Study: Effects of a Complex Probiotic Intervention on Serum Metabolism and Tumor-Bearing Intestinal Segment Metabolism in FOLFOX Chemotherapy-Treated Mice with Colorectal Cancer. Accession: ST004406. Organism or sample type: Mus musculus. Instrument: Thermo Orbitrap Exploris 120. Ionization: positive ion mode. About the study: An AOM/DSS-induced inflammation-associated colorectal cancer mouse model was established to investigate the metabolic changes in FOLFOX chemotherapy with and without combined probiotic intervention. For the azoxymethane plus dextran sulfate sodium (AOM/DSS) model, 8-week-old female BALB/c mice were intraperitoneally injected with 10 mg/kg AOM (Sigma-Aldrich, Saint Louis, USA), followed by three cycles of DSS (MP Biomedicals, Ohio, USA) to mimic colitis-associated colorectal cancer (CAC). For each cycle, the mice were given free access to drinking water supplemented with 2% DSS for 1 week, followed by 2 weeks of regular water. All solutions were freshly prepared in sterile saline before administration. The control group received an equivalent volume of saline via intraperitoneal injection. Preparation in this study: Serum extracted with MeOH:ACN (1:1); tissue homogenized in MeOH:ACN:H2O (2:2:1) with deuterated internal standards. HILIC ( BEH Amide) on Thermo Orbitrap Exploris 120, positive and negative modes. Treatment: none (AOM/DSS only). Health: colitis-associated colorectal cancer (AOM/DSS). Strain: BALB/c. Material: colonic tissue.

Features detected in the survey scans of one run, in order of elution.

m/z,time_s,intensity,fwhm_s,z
284.135,212,1.4e6,9,-
256.094,212,1.4e6,5,1
250.155,212,1.4e6,4,-
381.073,212,1.3e6,2,-
273.043,212,1.2e6,3,-
385.256,212,1.1e6,5,1
522.128,212,1.0e6,2,-
275.171,212,9.9e5,4,-
231.109,212,9.4e5,4,-
248.160,212,9.2e5,7,-
226.079,212,9.0e5,3,-
295.025,212,8.0e5,3,-
358.197,212,6.6e5,3,-
278.076,212,6.5e5,5,-
102.055,212,5.3e5,9,-
344.193,212,5.0e5,3,-
204.098,212,4.7e5,3,-
494.210,212,4.5e5,4,-
344.181,212,3.3e5,5,-
171.076,212,3.2e5,7,-
371.192,212,3.1e5,3,-
185.032,213,2.7e6,3,-
101.071,213,2.6e6,5,-
207.014,213,1.4e6,5,-
279.051,213,1.1e6,3,-
315.166,213,8.3e5,3,-
151.048,213,8.2e5,3,-
337.109,213,8.2e5,3,-
260.124,213,7.0e5,11,-
375.065,213,6.5e5,3,-
152.032,213,6.3e5,3,-
709.345,213,5.2e5,3,-
444.069,213,5.2e5,3,-
274.274,213,4.5e5,15,-
85.048,213,4.3e5,4,-
431.128,213,4.2e5,3,-
521.283,213,3.9e5,3,-
363.181,213,3.6e5,3,-
175.119,214,3.8e6,10,1
281.149,214,1.5e6,4,-
172.097,214,1.1e6,3,-
486.116,214,7.8e5,3,-
330.166,214,5.1e5,3,-
80.049,214,4.3e5,4,-
176.091,214,3.7e5,6,-
218.150,214,3.7e6,7,1
92.098,214,3.7e6,3,-
359.204,214,2.8e6,3,-
345.076,214,1.9e6,5,1
318.065,214,1.8e6,5,-
513.127,214,1.1e6,3,-
148.097,214,1.1e6,11,-
240.132,214,5.7e5,7,-
340.047,214,4.7e5,5,-
472.100,214,4.4e5,3,-
210.112,214,4.0e5,9,-
109.102,214,3.9e5,3,-
88.039,214,3.8e5,3,-
253.130,214,3.4e5,6,-
499.111,214,3.3e5,4,-
177.025,215,4.0e6,6,1
247.129,215,2.8e6,3,-
83.060,215,2.4e6,15,-
255.097,215,2.0e6,5,-
276.155,215,2.0e6,3,-
258.110,215,1.8e6,3,-
150.014,215,1.4e6,7,-
203.114,215,1.3e6,6,-
212.092,215,1.1e6,3,-
158.117,215,8.8e5,3,-
216.134,215,7.2e5,3,-
202.144,215,7.0e5,3,-
261.119,215,7.0e5,3,-
304.049,215,6.4e5,5,-
277.038,215,6.4e5,5,-
156.065,215,6.2e5,4,-
214.107,215,5.2e5,3,-
123.055,215,4.7e5,5,-
217.154,215,4.5e5,3,-
319.198,215,4.5e5,7,-
156.149,215,4.4e5,13,-
209.128,215,4.3e5,3,-
283.101,215,4.1e5,3,-
147.112,215,3.7e5,9,-
232.017,215,3.6e5,5,-
331.060,215,3.5e5,5,-
243.170,215,3.3e5,4,-
416.262,215,3.2e5,10,-
205.118,215,3.1e5,4,-
283.083,216,2.9e6,3,1
231.170,216,2.5e6,3,-
244.075,216,2.4e6,3,-
297.144,216,2.3e6,3,-
261.101,216,2.2e6,3,-
95.060,216,2.1e6,3,-
288.228,216,1.9e6,4,1
262.128,216,1.7e6,3,-
745.420,216,1.5e6,3,1
299.057,216,1.2e6,3,-
304.198,216,1.2e6,3,-
